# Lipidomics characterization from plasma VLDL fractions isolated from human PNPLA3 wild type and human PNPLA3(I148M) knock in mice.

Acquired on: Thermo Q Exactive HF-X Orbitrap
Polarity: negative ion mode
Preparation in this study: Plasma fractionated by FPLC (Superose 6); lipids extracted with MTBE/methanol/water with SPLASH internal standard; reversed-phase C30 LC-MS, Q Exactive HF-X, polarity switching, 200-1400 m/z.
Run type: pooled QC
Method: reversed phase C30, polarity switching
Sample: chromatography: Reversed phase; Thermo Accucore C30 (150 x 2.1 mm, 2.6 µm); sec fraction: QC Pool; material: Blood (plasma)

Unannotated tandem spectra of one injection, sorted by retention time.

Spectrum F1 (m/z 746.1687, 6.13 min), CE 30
strong (>30%): 61.9873
medium (5-30%): 53.0102 64.0816 89.9014 95.9377 123.1502 146.0393 150.9789 191.0544 200.0500 207.7658 253.9910 299.2801 426.9207 510.5683 566.4413

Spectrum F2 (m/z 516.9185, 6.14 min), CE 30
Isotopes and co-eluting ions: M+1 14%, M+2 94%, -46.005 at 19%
strong (>30%): 211.1442 211.1571
medium (5-30%): 112.9227 179.9662 234.9219 323.6643 380.3051

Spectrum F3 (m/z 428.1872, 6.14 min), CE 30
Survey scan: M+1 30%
strong (>30%): 89.8956 115.9198 138.9053 193.0571 234.8526 268.2670 383.1896 383.9653

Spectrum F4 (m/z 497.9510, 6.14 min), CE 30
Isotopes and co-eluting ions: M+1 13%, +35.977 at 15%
strong (>30%): 61.9873
medium (5-30%): 56.0299 60.9134 60.9719 70.9162 154.1243 224.9904 251.7767 275.1152

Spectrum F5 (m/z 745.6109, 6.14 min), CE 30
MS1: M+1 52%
strong (>30%): 61.9872 144.0101 200.1724 263.1769 368.8876 385.9780 394.4221 656.4751 699.1039 725.9133
medium (5-30%): 66.9391 68.9358

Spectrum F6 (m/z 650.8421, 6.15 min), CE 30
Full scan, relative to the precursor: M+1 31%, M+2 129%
strong (>30%): 100.9325 115.9197 158.9747
medium (5-30%): 55.9796 97.8818 158.1527 239.0597 263.9570 336.7251 383.2617 481.8026 502.4909

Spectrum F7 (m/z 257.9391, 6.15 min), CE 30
strong (>30%): 257.9389
medium (5-30%): 128.0092
weak (<5%): 59.0247 154.8429 177.1791

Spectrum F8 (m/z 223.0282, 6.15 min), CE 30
strong (>30%): 223.0282
medium (5-30%): 146.9272
weak (<5%): 56.9117 65.0638 79.0016 80.0308 142.0973 215.9324

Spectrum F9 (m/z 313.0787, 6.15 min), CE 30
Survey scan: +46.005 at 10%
strong (>30%): 91.0211
medium (5-30%): 58.0306 59.0129 76.0217 104.9882 187.9653 214.1176

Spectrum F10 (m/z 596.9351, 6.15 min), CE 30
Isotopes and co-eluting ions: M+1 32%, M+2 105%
strong (>30%): 70.9910 115.9198 139.0054 193.9685 306.9488 311.2968 351.1470 382.7056 418.8907 433.1142 438.3295

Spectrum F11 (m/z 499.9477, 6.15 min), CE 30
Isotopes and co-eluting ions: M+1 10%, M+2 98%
strong (>30%): 61.9873
medium (5-30%): 67.0710 88.9522 136.1819 195.1025 286.1576 354.8145 413.1310

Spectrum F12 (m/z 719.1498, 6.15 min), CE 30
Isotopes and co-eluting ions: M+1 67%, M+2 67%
strong (>30%): 54.0130 54.0732 57.9716 90.8791 178.0129 515.9277

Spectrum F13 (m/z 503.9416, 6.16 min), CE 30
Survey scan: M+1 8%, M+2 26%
strong (>30%): 61.9872
medium (5-30%): 61.9143 96.1330 104.9954 115.0901 162.1054 220.8981 253.1243 315.2816 353.3404 393.1614

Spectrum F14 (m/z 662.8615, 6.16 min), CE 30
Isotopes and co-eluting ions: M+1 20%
strong (>30%): 58.0876 70.9211 100.9325 115.9198 125.0437 152.8668 158.9745 162.1011 169.2014 196.9755 253.1055 342.4147 367.2120 417.8930 467.3680 494.2651 556.2940 646.6251

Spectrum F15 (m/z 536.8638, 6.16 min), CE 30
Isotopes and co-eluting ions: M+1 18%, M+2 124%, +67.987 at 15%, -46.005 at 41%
strong (>30%): 210.1973 210.2098
medium (5-30%): 61.9872 93.9859 126.0244 142.1875 162.1107 228.0481 236.7338 291.3393 466.5199 516.4296

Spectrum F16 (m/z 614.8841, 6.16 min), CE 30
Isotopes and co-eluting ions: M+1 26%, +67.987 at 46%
strong (>30%): 76.0888 115.9196 128.9298 153.0625 224.2546 239.7822 240.1030 490.1035 554.5535

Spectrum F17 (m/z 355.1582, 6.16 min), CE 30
strong (>30%): 99.9248 116.9276 355.1585
medium (5-30%): 80.8908 99.8870 106.9949 115.9195 143.0396 150.1595 166.1914 255.2922 267.1809 290.8525

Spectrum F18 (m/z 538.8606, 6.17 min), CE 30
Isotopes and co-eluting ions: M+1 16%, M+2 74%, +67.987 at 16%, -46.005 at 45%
strong (>30%): 89.8626 90.9247 109.9727 116.0355 121.0364 164.1505 227.7955 313.8852 439.1203

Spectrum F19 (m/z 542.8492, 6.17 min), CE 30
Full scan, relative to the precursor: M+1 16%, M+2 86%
strong (>30%): 210.7544
medium (5-30%): 79.8996 81.0138 105.0743 127.0495 134.0822 145.9723 203.2192 261.0636 315.1908 503.7689

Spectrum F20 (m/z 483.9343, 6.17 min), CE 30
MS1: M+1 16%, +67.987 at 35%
strong (>30%): 61.9873 70.8832 77.0120 79.8799 119.9074 129.1200 149.0914 182.0069 280.9086 290.1217 304.2242 314.8814 381.1830

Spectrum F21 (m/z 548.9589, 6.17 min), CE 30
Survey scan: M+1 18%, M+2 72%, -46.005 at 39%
strong (>30%): 53.0723 115.9200 128.0387 147.0906 172.9875 306.8889 319.3041 342.8304 534.6561

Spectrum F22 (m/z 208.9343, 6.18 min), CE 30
strong (>30%): 68.9946 90.0727 112.9843 121.0285 149.0087 158.0974

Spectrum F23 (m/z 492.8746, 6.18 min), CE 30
strong (>30%): 211.0953 211.1079
medium (5-30%): 59.0698 133.0386 176.7839 194.9938 232.8803

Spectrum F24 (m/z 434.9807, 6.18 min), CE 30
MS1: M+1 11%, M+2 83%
strong (>30%): 56.9104 144.8350 163.8208 195.8814 230.2554 240.2807 269.1918

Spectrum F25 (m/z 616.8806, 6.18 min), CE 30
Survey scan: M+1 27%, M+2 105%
strong (>30%): 78.0720 100.9323 115.9196 158.9746 162.1230 164.1475 169.9859 238.8039 259.1318 346.6993 468.1004 470.1603 476.1554

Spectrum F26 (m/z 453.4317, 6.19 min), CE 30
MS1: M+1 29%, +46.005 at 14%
strong (>30%): 59.0127 61.9872 104.8984 244.9985 453.4319
medium (5-30%): 54.9673 95.9022 95.9061 119.9988 153.1733 155.1846 177.1804 180.1194 358.7495 385.9702

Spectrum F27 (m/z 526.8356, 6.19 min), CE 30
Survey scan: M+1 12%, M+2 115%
strong (>30%): 58.0000 68.9438 206.1908 240.0866

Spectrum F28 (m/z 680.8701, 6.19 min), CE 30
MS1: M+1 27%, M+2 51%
strong (>30%): 64.0822 81.0779 115.9194 152.9741 158.9747 344.3800 414.0882 434.4890 439.4662

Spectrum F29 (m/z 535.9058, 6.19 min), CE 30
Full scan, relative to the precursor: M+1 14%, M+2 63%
strong (>30%): 61.9873
medium (5-30%): 62.0463 98.0489 137.8583 326.0677 350.2480 518.2433

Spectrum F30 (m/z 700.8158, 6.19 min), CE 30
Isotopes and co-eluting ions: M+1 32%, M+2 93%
strong (>30%): 100.9325 115.9198 158.9746
medium (5-30%): 143.8809 182.1537 227.8716 347.1028 422.4003
